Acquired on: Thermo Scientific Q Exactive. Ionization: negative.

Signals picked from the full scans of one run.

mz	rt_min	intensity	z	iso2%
160.070	1.33	8.4e4	-	-
199.061	1.33	7.9e4	-	-
149.061	1.33	7.4e4	-	-
263.113	1.33	6.8e4	-	-
100.934	1.33	6.7e4	-	-
202.091	1.34	3.3e5	-	-
187.061	1.34	2.5e5	-	-
117.019	1.34	2.2e5	-	-
100.946	1.34	2.1e5	-	-
236.971	1.34	2.1e5	-	-
158.082	1.34	1.7e5	-	-
135.971	1.34	1.2e5	-	-
151.051	1.34	1.1e5	-	-
166.014	1.34	1.0e5	-	-
655.421	1.34	9.7e4	-	-
219.007	1.34	9.6e4	-	-
108.022	1.34	8.4e4	-	-
865.578	1.34	7.4e4	-	-
232.119	1.34	6.7e4	-	-
144.075	1.34	6.0e4	-	-
153.017	1.34	5.9e4	-	-
215.002	1.34	5.9e4	-	-
147.066	1.35	3.3e5	-	-
172.040	1.35	2.0e5	-	-
159.030	1.35	1.9e5	-	-
200.986	1.35	1.8e5	-	-
92.034	1.35	1.3e5	-	-
90.028	1.35	1.1e5	-	-
869.610	1.35	1.0e5	-	-
77.015	1.35	1.0e5	-	-
128.933	1.35	8.8e4	-	-
203.056	1.35	8.5e4	-	-
842.580	1.35	8.2e4	-	-
365.117	1.35	7.9e4	-	-
152.046	1.35	5.5e4	-	-
167.836	1.36	2.9e5	-	-
459.326	1.36	8.2e4	-	-
119.947	1.37	2.6e5	-	-
283.080	1.37	2.5e5	-	-
188.035	1.37	8.2e4	-	-
410.221	1.38	3.4e5	1	38
353.014	1.38	1.5e5	-	-
409.253	1.38	1.2e5	-	-
167.038	1.38	9.7e4	-	-
626.270	1.38	7.8e4	-	-
449.173	1.38	7.5e4	-	-
429.166	1.38	6.8e4	-	-
568.093	1.38	5.2e4	-	-
189.861	1.39	1.5e5	-	-
278.995	1.39	1.4e5	-	-
183.005	1.39	1.2e5	-	-
199.895	1.39	1.2e5	-	-
277.015	1.39	1.0e5	-	-
268.801	1.39	8.3e4	-	-
355.011	1.39	5.6e4	-	-
280.992	1.39	5.5e4	-	-
157.863	1.40	3.1e5	-	-
156.866	1.40	2.6e5	-	-
136.862	1.40	2.3e5	-	-
151.874	1.40	2.1e5	-	-
173.842	1.40	1.1e5	-	-
175.839	1.40	9.4e4	-	-
514.284	1.40	8.3e4	-	-
182.009	1.40	7.3e4	-	-
139.015	1.40	4.7e4	-	-
176.836	1.41	2.7e5	-	-
171.831	1.41	2.0e5	-	-
203.799	1.41	1.8e5	-	-
427.169	1.41	1.6e5	-	-
654.302	1.41	1.4e5	-	-
199.714	1.41	1.2e5	-	-
214.988	1.41	8.0e4	-	-
127.874	1.41	7.5e4	-	-
270.798	1.41	5.7e4	-	-
194.956	1.42	1.3e5	-	-
205.072	1.42	9.4e4	-	-
219.855	1.42	9.2e4	-	-
239.013	1.42	7.8e4	-	-
451.038	1.42	7.7e4	-	-
182.930	1.42	7.3e4	-	-
738.507	1.42	6.5e4	-	-
178.978	1.42	5.5e4	-	-
301.129	1.42	4.9e4	-	-
138.860	1.43	1.3e5	-	-
152.884	1.43	1.3e5	-	-
333.091	1.43	1.2e5	-	-
215.967	1.43	7.4e4	-	-
178.859	1.43	7.1e4	-	-
261.098	1.43	6.0e4	-	-
397.052	1.43	5.2e4	-	-
180.030	1.43	4.4e4	-	-
541.073	1.44	3.4e5	1	102
173.829	1.44	1.8e5	-	-
138.890	1.44	1.3e5	-	-
176.981	1.44	1.1e5	-	-
170.911	1.44	8.8e4	-	-
180.859	1.44	7.9e4	-	-
469.220	1.44	6.8e4	-	-
157.872	1.44	5.5e4	-	-
174.861	1.44	5.3e4	-	-
